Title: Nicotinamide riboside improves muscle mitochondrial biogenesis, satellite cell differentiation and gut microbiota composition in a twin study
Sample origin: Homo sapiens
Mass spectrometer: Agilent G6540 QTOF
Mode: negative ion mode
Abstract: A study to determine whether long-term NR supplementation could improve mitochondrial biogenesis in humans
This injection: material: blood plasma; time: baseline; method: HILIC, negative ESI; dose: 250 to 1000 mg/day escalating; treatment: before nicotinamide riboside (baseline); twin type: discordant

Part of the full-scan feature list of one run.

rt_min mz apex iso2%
9.26 472.996 1.2e3 -
9.26 514.993 1.0e3 -
9.26 548.992 9.4e2 -
9.26 579.000 9.4e2 -
9.27 518.997 1.0e3 -
9.27 516.995 1.0e3 -
9.28 546.999 1.1e3 -
9.28 321.000 9.4e2 -
9.29 1033.994 1.3e3 -
9.29 683.002 1.0e3 -
9.29 384.997 1.0e3 -
9.29 324.991 1.0e3 -
9.30 314.990 1.1e3 -
9.31 500.993 1.0e3 -
9.31 416.998 9.9e2 -
9.31 426.992 9.7e2 -
9.31 754.999 9.5e2 -
9.32 488.995 1.2e3 -
9.32 390.997 1.2e3 -
9.32 490.991 9.6e2 -
9.32 454.999 9.3e2 -
9.33 564.996 1.0e3 -
9.33 304.988 9.6e2 -
9.34 338.995 1.2e3 -
9.34 341.001 9.9e2 -
9.34 318.988 9.4e2 -
9.35 368.996 9.6e2 -
9.36 244.988 1.3e3 -
9.36 679.010 1.1e3 -
9.36 438.996 9.6e2 -
9.37 440.995 1.1e3 -
9.37 368.988 1.1e3 -
9.37 386.991 1.1e3 -
9.38 532.996 1.1e3 -
9.38 490.996 1.1e3 -
9.38 326.994 1.1e3 -
9.38 294.986 9.7e2 -
9.39 529.003 1.0e3 -
9.39 530.999 9.5e2 -
9.40 306.996 1.1e3 -
9.40 584.998 9.6e2 -
9.40 669.001 9.4e2 -
9.42 186.103 1.1e3 -
9.42 647.004 9.8e2 -
9.42 654.999 9.6e2 -
9.43 384.996 1.0e3 -
9.43 394.989 9.7e2 -
9.44 662.997 1.0e3 -
9.45 524.997 9.5e2 -
9.46 408.993 1.4e3 -
9.46 396.992 9.9e2 -
9.46 464.996 9.6e2 -
9.47 226.994 1.2e3 -
9.48 374.993 1.3e3 -
9.50 400.996 1.0e3 -
9.50 386.996 9.5e2 -
9.50 416.995 9.4e2 -
9.51 356.989 9.9e2 -
9.52 470.995 1.3e3 -
9.52 502.998 1.0e3 -
9.52 346.993 9.7e2 -
9.53 276.993 1.5e3 -
9.53 358.995 1.3e3 -
9.53 113.989 1.1e3 -
9.53 420.995 1.0e3 -
9.55 268.987 1.3e3 -
9.55 350.991 1.2e3 -
9.55 374.988 9.9e2 -
9.55 296.997 9.7e2 -
9.57 468.996 9.6e2 -
9.58 344.989 9.4e2 -
9.61 473.001 9.6e2 -
9.63 450.997 1.0e3 -
9.64 633.001 9.5e2 -
9.65 516.998 1.1e3 -
9.65 544.998 9.8e2 -
9.65 433.001 9.5e2 -
9.67 324.991 1.1e3 -
9.67 560.996 1.0e3 -
9.67 306.995 9.6e2 -
9.68 490.989 1.0e3 -
9.70 322.994 1.1e3 -
9.70 439.000 1.0e3 -
9.70 336.989 9.5e2 -
9.73 338.995 1.1e3 -
9.73 374.993 1.1e3 -
9.73 548.999 1.0e3 -
9.73 392.988 9.3e2 -
9.74 384.996 9.5e2 -
9.75 466.997 1.0e3 -
9.75 368.997 9.6e2 -
9.76 388.999 1.0e3 -
9.76 518.996 1.0e3 -
9.77 358.996 1.3e3 -
9.77 386.990 1.1e3 -
9.77 454.991 1.0e3 -
9.77 444.991 9.7e2 -
9.77 530.999 9.4e2 -
9.79 1033.990 1.1e3 -
9.79 505.000 1.1e3 -
